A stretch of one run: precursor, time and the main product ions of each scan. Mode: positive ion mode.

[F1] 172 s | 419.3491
59.066 : 13; 127.149 : 6; 149.026 : 100; 363.110 : 21; 363.133 : 32; 401.342 : 88

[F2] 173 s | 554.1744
207.032 : 7; 223.063 : 24; 266.999 : 15; 281.050 : 18; 297.082 : 5; 355.070 : 66; 371.101 : 100; 519.137 : 6; 537.150 : 10; 554.175 : 29

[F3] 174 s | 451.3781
59.066 : 19; 151.103 : 8; 173.077 : 28; 237.111 : 7; 370.311 : 17; 378.102 : 13; 391.271 : 39; 405.358 : 18; 415.343 : 25; 415.372 : 29; 416.381 : 9; 433.348 : 23; 433.375 : 100; 434.150 : 21; 434.301 : 5

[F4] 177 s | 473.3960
59.062 : 100; 88.115 : 13; 301.131 : 33; 420.323 : 10; 420.393 : 37; 424.353 : 16; 430.292 : 11; 455.343 : 11; 456.391 : 11

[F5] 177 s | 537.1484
207.032 : 5; 223.062 : 21; 267.000 : 16; 281.050 : 17; 355.067 : 71; 371.102 : 100; 415.033 : 4; 415.058 : 4; 519.165 : 5

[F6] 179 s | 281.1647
123.037 : 5; 149.023 : 65; 150.026 : 88; 151.029 : 100; 205.082 : 6; 206.088 : 13; 207.093 : 30; 248.987 : 9; 265.016 : 7; 281.168 : 40

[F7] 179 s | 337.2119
59.063 : 100; 337.216 : 48

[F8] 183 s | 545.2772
183.043 : 12; 229.003 : 26; 379.105 : 7; 435.169 : 100; 545.279 : 40

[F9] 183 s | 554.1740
207.032 : 5; 223.063 : 22; 266.999 : 14; 281.051 : 17; 297.082 : 5; 355.070 : 61; 371.103 : 100; 519.144 : 6; 537.153 : 10; 554.177 : 30

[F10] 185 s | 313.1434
91.055 : 72; 149.023 : 100; 205.088 : 32; 239.068 : 7; 281.249 : 13; 295.183 : 4; 295.221 : 4; 296.192 : 5; 313.147 : 59

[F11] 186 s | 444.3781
59.064 : 29; 149.128 : 2; 185.115 : 4; 231.217 : 2; 241.219 : 2; 309.210 : 5; 310.215 : 15; 323.225 : 4; 323.244 : 3; 324.230 : 14; 335.305 : 3; 345.274 : 2; 363.306 : 4; 363.358 : 4; 367.321 : 5; 377.300 : 2; 377.337 : 4; 381.374 : 9; 384.255 : 8; 384.278 : 4; 395.308 : 4; 395.322 : 5; 409.321 : 5; 409.364 : 10; 427.325 : 2; 427.343 : 7; 427.377 : 9; 444.381 : 100

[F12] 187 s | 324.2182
97.058 : 1; 131.067 : 2; 149.025 : 14; 179.106 : 2; 205.083 : 9; 205.093 : 3; 279.159 : 17; 289.175 : 7; 307.190 : 5; 307.261 : 6; 324.220 : 100

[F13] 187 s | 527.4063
59.062 : 3; 184.083 : 1; 213.001 : 1; 305.261 : 1; 437.354 : 3; 465.250 : 2; 467.262 : 6; 527.409 : 100

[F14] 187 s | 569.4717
59.061 : 6; 119.082 : 6; 279.229 : 10; 297.240 : 13; 319.225 : 16; 329.245 : 8; 465.235 : 24; 465.253 : 8; 465.273 : 9; 488.457 : 13; 498.429 : 26; 506.480 : 10; 509.251 : 10; 516.460 : 47; 534.419 : 13; 534.457 : 100; 552.220 : 7; 552.414 : 10; 552.463 : 89; 552.492 : 5; 569.467 : 14; 569.478 : 27

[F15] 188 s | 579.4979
301.140 : 100; 561.490 : 7; 579.493 : 20

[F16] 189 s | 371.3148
59.063 : 29; 71.085 : 4; 88.116 : 5; 111.043 : 6; 129.051 : 11; 135.078 : 8; 140.120 : 6; 145.113 : 4; 241.183 : 8; 310.308 : 9; 329.238 : 10; 330.245 : 74; 330.258 : 18; 336.305 : 10; 353.320 : 23; 355.061 : 45; 355.099 : 3; 371.310 : 100

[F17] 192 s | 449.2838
59.062 : 62; 104.991 : 8; 307.256 : 9; 315.224 : 5; 367.279 : 100; 389.258 : 32; 408.300 : 4; 449.285 : 45

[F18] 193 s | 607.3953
165.088 : 5; 301.139 : 58; 323.226 : 100; 329.242 : 43; 341.237 : 6; 431.380 : 15; 547.217 : 7; 607.397 : 70

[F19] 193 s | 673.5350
329.241 : 100; 367.281 : 19; 389.264 : 6; 673.532 : 92

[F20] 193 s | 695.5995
351.308 : 100; 580.537 : 24; 635.463 : 8; 695.596 : 45

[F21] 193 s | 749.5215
367.278 : 10; 405.217 : 7; 437.247 : 6; 465.248 : 25; 615.457 : 18; 629.479 : 41; 689.495 : 100; 749.525 : 79

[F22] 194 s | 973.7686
615.465 : 6; 629.479 : 3; 689.493 : 62; 913.737 : 12; 973.767 : 100

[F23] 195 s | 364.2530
149.023 : 4; 323.225 : 100; 329.296 : 33; 341.238 : 4; 347.305 : 26; 364.255 : 11

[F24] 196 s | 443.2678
309.207 : 18; 323.225 : 100; 383.250 : 27; 443.265 : 33

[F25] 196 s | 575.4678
149.023 : 11; 150.027 : 3; 205.087 : 8; 206.087 : 4; 279.159 : 23; 280.162 : 26; 296.189 : 2; 297.190 : 1; 369.343 : 2; 387.359 : 2; 389.334 : 3; 403.367 : 1; 447.352 : 1; 463.997 : 1; 475.358 : 1; 515.318 : 4; 516.313 : 8; 539.437 : 2; 539.459 : 1; 540.453 : 2; 557.460 : 15; 558.439 : 3; 558.457 : 1; 575.463 : 100

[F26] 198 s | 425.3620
149.029 : 6; 161.128 : 5; 323.230 : 39; 324.229 : 100; 343.189 : 5; 365.094 : 4; 365.221 : 6; 365.260 : 7; 365.326 : 5; 384.252 : 27; 393.326 : 5; 393.343 : 12; 408.350 : 5; 425.365 : 46

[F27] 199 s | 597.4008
219.173 : 100; 319.223 : 7; 562.489 : 18; 580.370 : 8; 580.503 : 6

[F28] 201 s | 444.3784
59.063 : 26; 88.113 : 1; 185.113 : 3; 307.261 : 2; 315.250 : 1; 324.229 : 8; 363.297 : 3; 363.327 : 1; 363.355 : 4; 377.300 : 1; 377.345 : 2; 381.368 : 7; 384.254 : 2; 391.365 : 2; 395.314 : 3; 395.344 : 1; 409.313 : 1; 409.374 : 11; 426.348 : 2; 427.328 : 3; 427.375 : 11; 444.380 : 100

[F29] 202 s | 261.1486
98.977 : 100; 99.979 : 45; 140.008 : 5; 141.005 : 16; 159.037 : 11; 160.001 : 50; 201.059 : 13; 226.186 : 27

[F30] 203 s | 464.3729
74.098 : 42; 102.132 : 2; 165.098 : 2; 207.027 : 2; 207.039 : 3; 223.064 : 12; 341.014 : 5; 418.360 : 4; 429.086 : 14; 446.361 : 6; 446.399 : 3; 447.106 : 6; 447.336 : 2; 464.378 : 100

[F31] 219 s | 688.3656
105.071 : 4; 149.023 : 7; 150.025 : 3; 271.132 : 4; 280.162 : 3; 281.161 : 3; 285.173 : 7; 391.287 : 7; 392.281 : 11; 393.289 : 8; 411.201 : 4; 415.249 : 3; 431.077 : 3; 431.227 : 25; 483.370 : 3; 505.089 : 3; 511.249 : 5; 549.278 : 18; 551.284 : 47; 653.134 : 3; 653.450 : 6; 671.347 : 57; 671.491 : 2; 688.368 : 100

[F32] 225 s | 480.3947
88.113 : 48; 89.116 : 20; 90.120 : 2; 167.070 : 4; 167.991 : 12; 392.288 : 2; 427.355 : 6; 445.369 : 16; 462.256 : 7; 463.392 : 7; 480.394 : 100

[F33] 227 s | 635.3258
59.062 : 2; 163.115 : 1; 219.171 : 2; 353.203 : 2; 361.079 : 2; 361.102 : 2; 375.108 : 2; 376.112 : 1; 411.070 : 2; 451.136 : 1; 467.142 : 5; 523.173 : 2; 523.201 : 8; 575.331 : 2; 575.368 : 1; 579.256 : 20; 618.423 : 6; 618.446 : 1; 633.139 : 2; 633.321 : 1; 635.324 : 100

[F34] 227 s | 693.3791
59.063 : 7; 301.142 : 26; 302.143 : 36; 303.146 : 23; 413.267 : 49; 414.269 : 100; 415.271 : 76; 633.289 : 5

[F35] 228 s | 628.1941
207.031 : 5; 223.063 : 26; 266.999 : 17; 281.051 : 19; 297.082 : 9; 341.017 : 16; 355.070 : 87; 371.101 : 100; 429.089 : 18; 445.120 : 30; 593.157 : 9; 611.165 : 7; 628.193 : 62

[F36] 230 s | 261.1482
59.063 : 9; 98.974 : 100; 99.980 : 16; 139.999 : 26; 141.003 : 43; 158.992 : 28; 159.037 : 15; 159.045 : 9; 160.005 : 26; 160.035 : 28; 201.028 : 31; 201.061 : 10; 220.059 : 25; 242.953 : 15; 244.122 : 11

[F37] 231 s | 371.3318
59.062 : 16; 73.048 : 12; 83.049 : 6; 101.059 : 10; 111.046 : 20; 129.055 : 61; 147.067 : 16; 241.177 : 14; 250.965 : 8; 259.192 : 19; 266.998 : 60; 268.976 : 7; 281.046 : 5; 354.342 : 29; 355.069 : 100

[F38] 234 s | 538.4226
104.108 : 4; 124.999 : 1; 165.087 : 1; 184.071 : 2; 190.998 : 1; 207.032 : 3; 223.065 : 11; 225.036 : 1; 281.051 : 13; 297.083 : 3; 299.059 : 3; 371.259 : 1; 429.383 : 1; 477.259 : 1; 480.252 : 1; 480.274 : 1; 485.449 : 1; 492.456 : 1; 503.105 : 1; 503.416 : 1; 520.414 : 1; 521.123 : 7; 521.364 : 1; 521.468 : 1; 538.421 : 100

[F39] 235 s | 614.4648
133.065 : 2; 177.092 : 16; 224.055 : 2; 245.228 : 3; 281.251 : 11; 317.265 : 4; 335.127 : 2; 336.127 : 5; 357.078 : 2; 373.093 : 2; 374.096 : 2; 400.975 : 3; 415.251 : 3; 439.338 : 4; 458.999 : 3; 467.364 : 3; 489.046 : 5; 561.481 : 6; 565.455 : 2; 579.100 : 3; 579.124 : 2; 579.473 : 3; 579.514 : 4; 596.156 : 5; 597.470 : 2; 597.495 : 2; 597.517 : 6; 614.466 : 100

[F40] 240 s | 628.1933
207.031 : 5; 223.063 : 24; 241.074 : 5; 266.998 : 12; 281.051 : 18; 297.083 : 8; 341.019 : 16; 355.070 : 78; 371.103 : 100; 429.087 : 14; 445.120 : 26; 593.164 : 6; 611.173 : 6; 628.196 : 85

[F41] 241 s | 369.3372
59.063 : 8; 71.089 : 3; 85.066 : 9; 88.110 : 3; 89.115 : 2; 109.103 : 3; 137.128 : 2; 147.115 : 3; 161.124 : 3; 164.955 : 3; 189.126 : 3; 207.176 : 2; 211.171 : 2; 243.207 : 5; 249.258 : 4; 259.240 : 2; 267.264 : 8; 285.280 : 5; 301.139 : 10; 309.268 : 2; 324.326 : 48; 327.278 : 3; 334.280 : 5; 337.311 : 6; 351.289 : 2; 352.330 : 6; 369.343 : 100

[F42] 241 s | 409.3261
71.086 : 5; 149.023 : 92; 150.025 : 46; 167.034 : 15; 168.037 : 8; 262.154 : 5; 279.160 : 5; 280.161 : 13; 392.287 : 100; 409.328 : 69

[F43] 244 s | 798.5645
149.022 : 17; 167.034 : 5; 184.073 : 6; 279.158 : 8; 391.284 : 100; 780.549 : 30; 798.566 : 50

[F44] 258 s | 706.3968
88.113 : 13; 184.072 : 3; 302.137 : 2; 316.170 : 1; 316.192 : 1; 341.011 : 1; 391.283 : 1; 413.266 : 3; 414.298 : 3; 415.288 : 1; 427.279 : 4; 428.293 : 4; 521.354 : 1; 586.347 : 1; 591.495 : 1; 628.326 : 1; 644.283 : 1; 644.436 : 1; 646.045 : 1; 646.140 : 1; 646.341 : 1; 646.448 : 1; 648.528 : 2; 671.337 : 1; 671.542 : 1; 689.487 : 1; 689.573 : 1; 706.400 : 100

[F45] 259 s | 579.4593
301.140 : 73; 543.480 : 9; 544.479 : 5; 561.485 : 10; 562.487 : 12; 579.458 : 100

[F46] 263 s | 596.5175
263.240 : 4; 279.225 : 5; 515.483 : 18; 525.465 : 11; 543.477 : 40; 561.486 : 95; 561.537 : 5; 579.475 : 27; 579.500 : 62; 596.510 : 100

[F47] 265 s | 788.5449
184.072 : 12; 185.068 : 1; 285.166 : 1; 307.162 : 1; 313.230 : 1; 397.305 : 2; 398.289 : 2; 398.310 : 1; 429.098 : 1; 451.380 : 1; 513.330 : 1; 726.257 : 1; 770.487 : 1; 770.549 : 6; 770.589 : 1; 771.559 : 1; 771.584 : 1; 788.545 : 100

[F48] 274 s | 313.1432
91.055 : 78; 149.022 : 100; 205.084 : 39; 222.116 : 5; 255.114 : 4; 278.210 : 5; 296.208 : 17; 313.146 : 88

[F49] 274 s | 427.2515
59.068 : 3; 88.115 : 3; 101.062 : 2; 105.026 : 1; 157.104 : 2; 164.985 : 10; 179.001 : 26; 185.109 : 1; 194.993 : 5; 197.075 : 2; 247.058 : 5; 261.087 : 5; 322.969 : 3; 341.120 : 2; 410.372 : 3; 427.252 : 100

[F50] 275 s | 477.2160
215.142 : 10; 223.051 : 14; 271.205 : 16; 279.114 : 27; 305.033 : 14; 335.177 : 52; 361.097 : 38; 417.160 : 100; 477.215 : 7

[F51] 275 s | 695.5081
74.098 : 6; 146.981 : 1; 512.442 : 15; 580.535 : 21; 621.321 : 1; 622.316 : 1; 636.436 : 19; 643.292 : 1; 695.500 : 100

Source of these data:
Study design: Tibialis anterior muscle from wild type mice and mdx/mTR mice, a model of muscular dystrophy, was profiled by metabolomics and shotgun lipidomics. The two genotype groups (6 mice each) are compared.
Run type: pooled QC
Method: positive mode
Data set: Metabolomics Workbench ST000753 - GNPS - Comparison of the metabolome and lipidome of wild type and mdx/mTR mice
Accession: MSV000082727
